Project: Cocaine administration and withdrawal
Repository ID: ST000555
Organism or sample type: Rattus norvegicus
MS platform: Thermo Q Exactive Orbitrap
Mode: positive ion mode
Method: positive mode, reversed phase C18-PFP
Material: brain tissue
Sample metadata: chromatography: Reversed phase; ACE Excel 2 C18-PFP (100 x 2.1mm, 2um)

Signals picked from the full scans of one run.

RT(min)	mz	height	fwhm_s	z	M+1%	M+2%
4.36	242.0	7.7e4	3	-	-	-
4.36	576.3	5.9e4	3	-	-	-
4.36	564.9	5.8e4	2	1	18	-
4.36	805.0	5.4e4	1	-	-	-
4.36	908.3	5.3e4	3	-	-	-
4.36	983.6	4.5e4	3	-	-	-
4.36	963.1	4.3e4	4	-	-	-
4.36	231.1	3.8e4	3	-	-	-
4.36	951.4	3.7e4	3	1	86	-
4.36	988.2	7.7e4	3	-	-	-
4.36	987.3	5.9e4	3	-	-	-
4.36	935.5	5.6e4	3	-	-	-
4.36	798.8	4.6e4	4	-	-	-
4.36	930.4	4.0e4	4	-	-	-
4.36	579.1	3.8e4	4	-	-	-
4.36	946.1	3.5e4	4	-	-	-
4.36	998.4	3.4e4	3	-	-	-
4.36	452.4	3.3e4	4	-	-	-
4.36	968.4	2.8e4	5	-	-	-
4.37	977.3	1.2e5	3	-	-	-
4.37	982.1	1.1e5	3	1	72	-
4.37	938.4	9.8e4	2	1	29	-
4.37	927.6	9.2e4	3	1	50	-
4.37	989.9	6.4e4	3	1	47	-
4.37	994.3	6.4e4	2	1	81	-
4.37	814.1	6.2e4	3	-	-	-
4.37	932.0	5.9e4	3	-	-	-
4.37	579.6	5.5e4	2	-	-	-
4.37	598.2	5.1e4	2	-	-	-
4.37	585.1	5.0e4	2	-	-	-
4.37	917.2	5.0e4	3	-	-	-
4.37	590.6	4.8e4	3	-	-	-
4.37	592.3	4.2e4	3	-	-	-
4.37	965.2	3.9e4	3	-	-	-
4.37	936.9	3.5e4	6	-	-	-
4.37	957.1	3.1e4	2	-	-	-
4.37	975.6	3.0e4	2	-	-	-
4.37	886.6	2.8e4	4	-	-	-
4.37	765.6	2.7e4	3	-	-	-
4.38	929.8	7.5e4	3	-	-	-
4.38	591.1	5.8e4	3	-	-	-
4.38	878.8	5.0e4	4	-	-	-
4.38	860.0	4.2e4	2	-	-	-
4.38	997.0	4.0e4	4	-	-	-
4.38	985.8	4.0e4	4	-	-	-
4.38	943.8	3.7e4	4	-	-	-
4.38	593.8	3.6e4	3	-	-	-
4.38	854.6	3.4e4	3	-	-	-
4.38	948.4	3.3e4	3	-	-	-
4.39	997.6	4.9e4	5	-	-	-
4.39	463.1	4.9e4	2	-	-	-
4.39	999.6	4.2e4	3	-	-	-
4.39	899.8	3.5e4	3	-	-	-
4.39	605.5	3.3e4	3	-	-	-
4.39	464.2	3.2e4	3	-	-	-
4.39	937.3	2.8e4	3	-	-	-
4.39	445.5	2.8e4	4	-	-	-
4.39	599.7	5.8e4	3	-	-	-
4.39	904.8	3.2e4	4	1	63	-
4.39	850.1	3.1e4	2	-	-	-
4.39	722.4	2.7e4	4	-	-	-
4.39	907.9	2.7e4	3	-	-	-
4.39	192.1	2.7e4	11	-	-	-
4.40	614.3	5.0e4	2	1	47	-
4.40	842.9	4.8e4	1	-	-	-
4.40	475.2	4.4e4	2	-	-	-
4.40	985.5	4.0e4	5	-	-	-
4.40	993.6	3.3e4	5	-	-	-
4.40	606.7	3.0e4	3	1	57	-
4.41	625.9	1.0e5	2	-	-	-
4.41	473.9	6.2e4	2	-	-	-
4.41	626.5	5.3e4	3	-	-	-
4.41	620.2	5.0e4	3	-	-	-
4.41	621.2	4.3e4	2	-	-	-
4.41	984.8	4.0e4	6	-	-	-
4.41	980.7	3.8e4	3	-	-	-
4.42	204.9	1.1e5	22	-	-	-
4.42	988.9	9.0e4	2	-	-	-
4.42	485.0	8.0e4	3	-	-	-
4.42	486.3	6.3e4	2	-	-	-
4.42	234.0	4.6e4	22	-	-	-
4.42	174.2	3.7e4	15	-	-	-
4.42	476.3	3.5e4	3	-	-	-
4.42	640.7	8.2e4	2	-	-	-
4.42	906.8	6.4e4	3	-	-	-
4.42	941.9	5.2e4	3	-	-	-
4.42	206.1	5.0e4	9	-	-	-
4.42	971.9	4.2e4	2	-	-	-
4.42	634.8	4.2e4	2	-	-	-
4.42	623.3	3.5e4	3	-	-	-
4.42	481.2	2.8e4	2	-	-	-
4.42	635.8	2.8e4	2	-	-	-
4.42	881.3	2.7e4	2	-	-	-
4.43	976.4	6.8e4	3	-	-	-
4.43	478.7	3.6e4	3	-	-	-
4.43	471.8	2.9e4	5	-	-	-
4.43	256.0	2.6e4	3	-	-	-
4.44	655.2	9.5e4	2	-	-	-
4.44	850.6	3.9e4	4	-	-	-
4.44	649.6	3.9e4	2	1	46	-
